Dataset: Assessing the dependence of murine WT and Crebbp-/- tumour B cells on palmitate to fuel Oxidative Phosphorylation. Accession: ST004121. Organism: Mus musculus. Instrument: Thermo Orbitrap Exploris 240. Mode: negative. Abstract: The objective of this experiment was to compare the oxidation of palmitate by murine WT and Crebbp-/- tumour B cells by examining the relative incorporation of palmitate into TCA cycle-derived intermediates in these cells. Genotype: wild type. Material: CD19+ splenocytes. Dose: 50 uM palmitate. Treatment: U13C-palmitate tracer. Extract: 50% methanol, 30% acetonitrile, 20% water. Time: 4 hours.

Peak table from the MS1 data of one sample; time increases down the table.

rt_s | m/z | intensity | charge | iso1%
623 | 175.016 | 4.3e5 | - | -
623 | 288.987 | 5.5e4 | - | -
623 | 454.829 | 4.9e4 | - | -
623 | 271.925 | 4.3e4 | - | -
623 | 255.903 | 3.4e4 | - | -
624 | 272.883 | 3.4e5 | - | -
624 | 196.885 | 2.0e5 | - | -
625 | 173.009 | 7.2e5 | - | -
625 | 129.019 | 4.0e5 | - | -
625 | 111.009 | 1.1e5 | - | -
625 | 132.029 | 9.8e4 | - | -
625 | 178.026 | 4.5e4 | - | -
625 | 113.016 | 4.4e4 | - | -
625 | 133.033 | 4.3e4 | - | -
625 | 527.970 | 3.5e4 | - | -
625 | 112.012 | 3.4e4 | - | -
626 | 176.019 | 3.1e5 | - | -
626 | 174.013 | 2.5e5 | - | -
626 | 177.023 | 1.7e5 | - | -
626 | 130.023 | 1.3e5 | - | -
626 | 131.026 | 1.2e5 | - | -
626 | 86.033 | 5.8e4 | - | -
626 | 87.036 | 3.6e4 | - | -
629 | 350.900 | 5.6e4 | - | -
629 | 426.880 | 5.0e4 | - | -
630 | 390.981 | 5.6e4 | - | -
633 | 640.140 | 8.3e4 | - | -
633 | 180.952 | 3.9e4 | - | -
633 | 209.030 | 2.1e5 | - | -
634 | 152.927 | 8.0e4 | - | -
636 | 116.929 | 4.3e5 | - | -
636 | 197.895 | 2.8e5 | - | -
636 | 350.860 | 2.2e5 | - | -
636 | 352.849 | 2.1e5 | 1 | 16
636 | 273.883 | 2.1e5 | - | -
636 | 275.872 | 1.6e5 | - | -
636 | 178.884 | 1.4e5 | - | -
636 | 198.893 | 6.3e4 | - | -
636 | 276.870 | 4.3e4 | - | -
637 | 410.881 | 3.6e4 | - | -
638 | 154.966 | 1.2e5 | - | -
638 | 442.017 | 1.1e5 | - | -
638 | 149.009 | 8.2e4 | - | -
638 | 604.070 | 5.2e4 | - | -
638 | 272.924 | 3.8e4 | - | -
640 | 117.929 | 5.3e5 | - | -
640 | 192.911 | 2.9e5 | - | -
640 | 114.934 | 2.8e5 | - | -
640 | 273.883 | 2.7e5 | - | -
640 | 350.860 | 2.4e5 | - | -
640 | 118.918 | 1.1e5 | - | -
640 | 165.058 | 8.8e4 | - | -
640 | 196.905 | 8.4e4 | - | -
642 | 175.025 | 5.9e4 | - | -
643 | 358.869 | 5.1e4 | - | -
643 | 195.992 | 3.5e4 | - | -
644 | 313.004 | 1.1e5 | - | -
646 | 254.875 | 8.4e4 | - | -
646 | 175.947 | 6.3e4 | - | -
647 | 482.961 | 1.2e5 | 1 | 22
647 | 324.914 | 5.3e4 | - | -
647 | 248.939 | 5.2e4 | - | -
647 | 246.936 | 4.2e4 | - | -
647 | 325.916 | 3.7e4 | - | -
648 | 328.920 | 7.1e4 | - | -
648 | 326.916 | 6.2e4 | - | -
649 | 165.058 | 8.2e4 | - | -
649 | 250.943 | 4.1e4 | - | -
650 | 136.962 | 1.0e5 | - | -
650 | 136.950 | 4.2e4 | - | -
651 | 408.879 | 7.7e4 | 1 | 25
651 | 184.986 | 3.6e4 | - | -
652 | 312.891 | 3.6e5 | - | -
652 | 330.902 | 3.5e5 | 1 | 16
652 | 390.949 | 4.4e4 | - | -
652 | 252.924 | 7.3e5 | - | -
652 | 234.914 | 5.1e5 | - | -
652 | 253.924 | 8.3e4 | - | -
652 | 390.868 | 6.9e4 | - | -
652 | 116.983 | 4.9e4 | - | -
652 | 339.200 | 4.1e4 | - | -
653 | 426.889 | 8.0e4 | - | -
653 | 235.913 | 6.2e4 | - | -
653 | 396.854 | 5.6e4 | - | -
653 | 519.145 | 3.7e4 | - | -
653 | 356.898 | 3.5e4 | - | -
653 | 298.877 | 3.3e4 | - | -
654 | 193.026 | 2.3e5 | - | -
655 | 348.912 | 1.6e5 | - | -
655 | 335.101 | 3.8e4 | - | -
655 | 260.910 | 3.5e4 | - | -
656 | 139.007 | 3.3e5 | - | -
656 | 286.013 | 1.9e5 | - | -
656 | 196.929 | 9.3e4 | - | -
656 | 260.892 | 8.6e4 | - | -
656 | 312.972 | 7.2e4 | - | -
656 | 325.184 | 7.2e4 | - | -
656 | 294.880 | 5.5e4 | - | -
656 | 205.035 | 5.3e4 | - | -
656 | 422.087 | 5.3e4 | - | -
656 | 270.935 | 5.0e4 | - | -
658 | 350.860 | 2.4e5 | - | -
658 | 338.989 | 5.1e4 | - | -
658 | 236.910 | 3.8e4 | - | -
659 | 194.901 | 8.0e4 | - | -
659 | 386.035 | 4.0e4 | - | -
660 | 114.934 | 1.1e5 | - | -
660 | 461.160 | 3.8e4 | - | -
661 | 193.026 | 4.8e5 | - | -
663 | 192.911 | 3.4e5 | - | -
663 | 117.929 | 2.8e5 | - | -
663 | 273.883 | 2.3e5 | - | -
663 | 196.903 | 1.3e5 | - | -
663 | 196.905 | 7.9e4 | - | -
663 | 316.888 | 5.2e4 | - | -
664 | 294.993 | 3.5e4 | - | -
665 | 194.030 | 2.9e5 | - | -
665 | 196.036 | 6.5e4 | - | -
665 | 248.023 | 6.3e4 | - | -
665 | 254.921 | 5.2e4 | - | -
666 | 174.918 | 3.4e4 | - | -
668 | 170.997 | 7.2e5 | - | -
668 | 243.087 | 3.8e4 | - | -
669 | 294.868 | 4.4e4 | - | -
669 | 96.960 | 5.8e5 | - | -
669 | 173.009 | 6.8e4 | - | -
670 | 579.027 | 1.3e5 | 1 | 23
670 | 172.993 | 4.3e4 | - | -
671 | 192.911 | 3.0e5 | - | -
671 | 273.883 | 2.2e5 | - | -
671 | 117.929 | 2.0e5 | - | -
671 | 350.860 | 1.7e5 | - | -
671 | 196.903 | 1.3e5 | - | -
671 | 196.910 | 8.4e4 | - | -
673 | 192.920 | 1.3e5 | - | -
673 | 449.998 | 7.1e4 | - | -
675 | 313.891 | 5.8e4 | - | -
676 | 215.056 | 6.5e4 | - | -
679 | 195.906 | 7.3e5 | - | -
679 | 273.883 | 1.8e5 | - | -
679 | 350.860 | 1.7e5 | - | -
679 | 194.901 | 4.3e4 | - | -
680 | 81.046 | 6.6e5 | - | -
680 | 165.019 | 1.2e5 | - | -
680 | 307.995 | 9.2e4 | - | -
681 | 170.997 | 6.9e5 | - | -
681 | 195.033 | 1.5e5 | - | -
683 | 164.035 | 4.6e4 | - | -
684 | 158.944 | 1.3e5 | - | -
688 | 193.026 | 4.4e5 | - | -
688 | 411.090 | 6.6e4 | - | -
689 | 170.997 | 6.9e5 | - | -
691 | 350.860 | 1.8e5 | - | -
691 | 273.883 | 1.6e5 | - | -
693 | 193.026 | 4.1e5 | - | -
694 | 226.108 | 4.0e4 | - | -
695 | 78.959 | 3.5e5 | - | -
695 | 165.058 | 8.8e4 | - | -
696 | 193.026 | 4.0e5 | - | -
702 | 78.959 | 3.2e5 | - | -
703 | 192.911 | 3.1e5 | - | -
703 | 117.929 | 2.9e5 | - | -
703 | 216.854 | 2.0e5 | - | -
703 | 273.883 | 1.8e5 | - | -
703 | 350.860 | 1.3e5 | 1 | 24
703 | 114.934 | 1.2e5 | - | -
703 | 196.903 | 1.1e5 | - | -
703 | 196.904 | 8.2e4 | - | -
703 | 118.927 | 6.1e4 | - | -
703 | 274.880 | 6.0e4 | - | -
703 | 270.889 | 4.8e4 | - | -
705 | 198.954 | 5.4e4 | - | -
706 | 140.072 | 5.7e4 | - | -
707 | 78.959 | 3.4e5 | - | -
708 | 193.026 | 4.1e5 | - | -
709 | 209.009 | 4.0e4 | - | -
713 | 116.929 | 5.3e5 | - | -
714 | 162.960 | 6.4e4 | - | -
714 | 276.932 | 3.6e4 | - | -
715 | 170.997 | 5.9e5 | - | -
715 | 176.942 | 6.5e4 | - | -
715 | 341.971 | 3.4e4 | - | -
716 | 193.026 | 4.1e5 | - | -
717 | 78.959 | 3.0e5 | - | -
725 | 193.026 | 3.7e5 | - | -
725 | 347.987 | 4.1e4 | - | -
726 | 81.046 | 6.0e5 | - | -
727 | 165.058 | 8.4e4 | - | -
730 | 170.997 | 5.7e5 | - | -
730 | 313.931 | 5.0e4 | - | -
732 | 193.026 | 3.4e5 | - | -
732 | 170.082 | 3.5e4 | - | -
734 | 185.046 | 3.8e4 | - | -
736 | 208.935 | 4.8e4 | - | -
736 | 112.937 | 4.5e4 | - | -
738 | 258.891 | 6.6e4 | - | -
740 | 236.921 | 4.6e4 | - | -
741 | 80.965 | 6.8e5 | - | -
741 | 196.976 | 6.1e4 | - | -
743 | 272.883 | 6.9e5 | - | -
743 | 117.929 | 5.5e5 | - | -
743 | 114.934 | 2.2e5 | - | -
743 | 273.883 | 1.5e5 | - | -
743 | 118.927 | 1.3e5 | - | -
743 | 196.903 | 1.1e5 | - | -
743 | 350.860 | 8.6e4 | - | -
743 | 143.916 | 5.0e4 | - | -
744 | 81.046 | 5.9e5 | - | -
746 | 386.182 | 3.9e4 | - | -
748 | 235.954 | 8.3e4 | - | -
748 | 201.077 | 4.7e4 | - | -
750 | 165.058 | 8.1e4 | - | -
753 | 117.929 | 4.6e5 | - | -
753 | 192.911 | 4.0e5 | - | -
753 | 114.934 | 2.1e5 | - | -
753 | 273.883 | 1.9e5 | - | -
753 | 196.903 | 1.5e5 | - | -
753 | 118.927 | 1.1e5 | - | -
753 | 350.860 | 1.1e5 | - | -
755 | 81.046 | 5.8e5 | - | -
755 | 237.124 | 3.8e5 | - | -
755 | 154.947 | 2.1e5 | - | -
755 | 195.086 | 1.2e5 | - | -
755 | 131.083 | 8.3e4 | - | -
755 | 343.063 | 8.0e4 | - | -
755 | 293.063 | 7.3e4 | - | -
755 | 384.192 | 5.3e4 | - | -
755 | 235.079 | 5.3e4 | - | -
755 | 315.045 | 4.0e4 | - | -
755 | 229.062 | 3.9e4 | - | -
755 | 178.060 | 3.8e4 | - | -
756 | 271.081 | 5.4e4 | - | -
757 | 165.058 | 6.7e4 | - | -
761 | 173.958 | 1.3e5 | 1 | 18
765 | 196.903 | 8.0e4 | - | -
765 | 196.905 | 3.6e4 | - | -
769 | 96.977 | 1.0e5 | - | -
769 | 165.058 | 7.3e4 | - | -
770 | 193.026 | 2.1e5 | - | -
770 | 293.176 | 5.4e4 | - | -
772 | 80.965 | 7.3e5 | - | -
773 | 238.128 | 5.4e4 | - | -
774 | 193.026 | 1.9e5 | - | -
775 | 232.925 | 1.5e5 | - | -
776 | 170.997 | 5.0e5 | - | -
777 | 227.092 | 3.4e4 | - | -
782 | 206.047 | 1.8e5 | - | -
782 | 165.058 | 7.5e4 | - | -
783 | 377.142 | 5.2e4 | - | -
784 | 80.965 | 7.1e5 | - | -
784 | 272.883 | 6.9e5 | - | -
784 | 117.929 | 6.7e5 | - | -
784 | 192.911 | 3.3e5 | - | -
784 | 114.934 | 2.8e5 | - | -
784 | 118.927 | 1.7e5 | - | -
784 | 196.903 | 1.5e5 | - | -
784 | 273.883 | 1.3e5 | - | -
784 | 118.918 | 9.8e4 | - | -
784 | 350.860 | 8.2e4 | - | -
787 | 580.258 | 8.7e4 | - | -
789 | 174.955 | 8.9e4 | - | -
791 | 268.071 | 4.7e4 | - | -
793 | 272.883 | 6.5e5 | - | -
793 | 114.934 | 3.2e5 | - | -
793 | 192.911 | 2.6e5 | - | -
793 | 118.927 | 1.9e5 | - | -
793 | 118.918 | 1.4e5 | - | -
793 | 273.883 | 1.2e5 | - | -
793 | 196.903 | 1.1e5 | - | -
793 | 350.860 | 8.0e4 | - | -
793 | 196.904 | 8.0e4 | - | -
795 | 312.904 | 5.2e4 | - | -
798 | 250.037 | 7.4e4 | - | -
799 | 170.997 | 4.8e5 | - | -
800 | 81.046 | 5.3e5 | - | -
800 | 91.022 | 4.5e5 | - | -
800 | 162.960 | 8.7e4 | - | -
805 | 116.929 | 3.7e5 | - | -
805 | 407.902 | 3.4e4 | - | -
809 | 90.971 | 3.2e5 | - | -
809 | 165.058 | 7.5e4 | - | -
809 | 118.051 | 3.9e4 | - | -
811 | 80.965 | 7.2e5 | - | -
811 | 73.030 | 4.1e5 | - | -
812 | 430.873 | 3.8e4 | - | -
813 | 170.997 | 4.9e5 | - | -
813 | 240.022 | 4.5e4 | - | -
815 | 165.058 | 7.1e4 | - | -
817 | 239.140 | 2.0e5 | - | -
818 | 329.925 | 3.5e4 | - | -
818 | 162.960 | 7.9e4 | - | -
818 | 392.863 | 4.2e4 | - | -
819 | 406.902 | 1.5e5 | - | -
820 | 408.891 | 5.5e4 | - | -
823 | 117.929 | 3.1e5 | - | -
823 | 114.934 | 1.4e5 | - | -
823 | 118.918 | 7.6e4 | - | -
826 | 305.994 | 5.0e4 | - | -
828 | 91.022 | 4.7e5 | - | -
828 | 170.997 | 4.6e5 | - | -
832 | 330.914 | 3.8e4 | - | -
833 | 328.925 | 1.9e5 | - | -
833 | 74.994 | 7.9e4 | - | -
834 | 165.058 | 6.6e4 | - | -
840 | 91.022 | 4.7e5 | - | -
840 | 89.024 | 4.5e5 | - | -
840 | 172.970 | 1.4e5 | - | -
840 | 154.960 | 5.9e4 | - | -
849 | 250.948 | 2.3e5 | - | -
851 | 314.886 | 9.2e4 | - | -
852 | 162.960 | 1.0e5 | - | -
857 | 94.993 | 3.7e5 | - | -
858 | 234.926 | 4.8e4 | - | -
860 | 80.965 | 6.8e5 | - | -
861 | 332.896 | 4.6e4 | - | -
862 | 162.960 | 1.1e5 | - | -
863 | 91.022 | 4.5e5 | - | -
864 | 81.046 | 4.6e5 | - | -
866 | 117.929 | 4.3e5 | - | -
866 | 272.883 | 3.6e5 | - | -
866 | 114.934 | 2.0e5 | - | -
866 | 192.911 | 1.9e5 | - | -
866 | 118.918 | 9.4e4 | - | -
866 | 196.903 | 8.5e4 | - | -
866 | 196.910 | 6.4e4 | - | -
868 | 254.919 | 1.4e5 | - | -
869 | 89.024 | 4.3e5 | - | -
871 | 114.934 | 2.0e5 | - | -
871 | 118.918 | 1.1e5 | - | -
872 | 162.960 | 1.5e5 | - | -
874 | 91.022 | 4.5e5 | - | -
875 | 376.860 | 4.7e4 | - | -
876 | 165.058 | 7.0e4 | - | -
876 | 354.878 | 6.0e4 | - | -
878 | 290.029 | 7.1e4 | - | -
879 | 96.970 | 6.2e5 | - | -
880 | 80.965 | 6.7e5 | - | -
881 | 196.936 | 6.2e4 | - | -
882 | 272.019 | 8.3e4 | - | -
883 | 162.960 | 3.7e5 | - | -
884 | 156.943 | 1.3e5 | - | -
884 | 294.911 | 6.2e4 | - | -
884 | 280.873 | 4.3e4 | - | -
885 | 194.952 | 1.1e5 | - | -
887 | 228.932 | 6.3e5 | - | -
887 | 234.945 | 7.4e4 | - | -
887 | 140.966 | 3.9e4 | - | -
890 | 180.958 | 1.1e5 | 1 | 13
890 | 346.845 | 3.9e4 | - | -
890 | 316.894 | 3.8e4 | - | -
891 | 262.907 | 2.0e5 | - | -
891 | 222.915 | 1.8e5 | - | -
891 | 224.916 | 1.8e5 | - | -
891 | 204.913 | 6.3e4 | - | -
892 | 312.011 | 1.7e5 | - | -
892 | 246.930 | 9.7e4 | - | -
892 | 304.901 | 8.1e4 | - | -
892 | 300.917 | 5.3e4 | - | -
892 | 288.887 | 3.6e4 | - | -
892 | 368.872 | 3.4e4 | - | -
893 | 328.879 | 1.8e5 | - | -
893 | 244.906 | 8.9e4 | - | -
893 | 352.894 | 6.7e4 | - | -
893 | 286.922 | 5.9e4 | - | -
893 | 418.866 | 5.4e4 | - | -
893 | 373.856 | 4.1e4 | - | -
894 | 370.873 | 1.7e5 | - | -
894 | 264.908 | 1.6e5 | - | -
894 | 377.983 | 1.2e5 | - | -
894 | 394.851 | 1.2e5 | - | -
894 | 310.878 | 9.5e4 | - | -
894 | 332.901 | 5.9e4 | - | -
894 | 250.920 | 4.3e4 | - | -
894 | 406.881 | 3.5e4 | - | -
895 | 344.877 | 1.7e5 | - | -
895 | 436.844 | 1.3e5 | - | -
895 | 434.843 | 9.6e4 | - | -
895 | 303.903 | 9.6e4 | - | -
895 | 416.842 | 8.3e4 | - | -
895 | 350.870 | 8.1e4 | - | -
895 | 330.880 | 7.8e4 | - | -
895 | 417.975 | 7.5e4 | - | -
895 | 483.947 | 6.2e4 | - | -
895 | 320.874 | 4.4e4 | - | -
895 | 426.838 | 4.2e4 | - | -
895 | 352.862 | 3.6e4 | - | -
895 | 562.799 | 3.6e4 | - | -
896 | 291.895 | 1.9e5 | - | -
896 | 397.859 | 1.7e5 | - | -
896 | 376.865 | 1.7e5 | - | -
896 | 417.855 | 1.5e5 | 1 | 28
896 | 311.891 | 1.5e5 | - | -
896 | 336.889 | 1.2e5 | - | -
896 | 356.885 | 1.1e5 | - | -
896 | 449.843 | 1.1e5 | - | -
896 | 564.791 | 8.6e4 | - | -
896 | 355.872 | 8.5e4 | - | -
896 | 438.865 | 7.9e4 | - | -
896 | 384.876 | 7.8e4 | - | -
896 | 576.802 | 7.7e4 | - | -
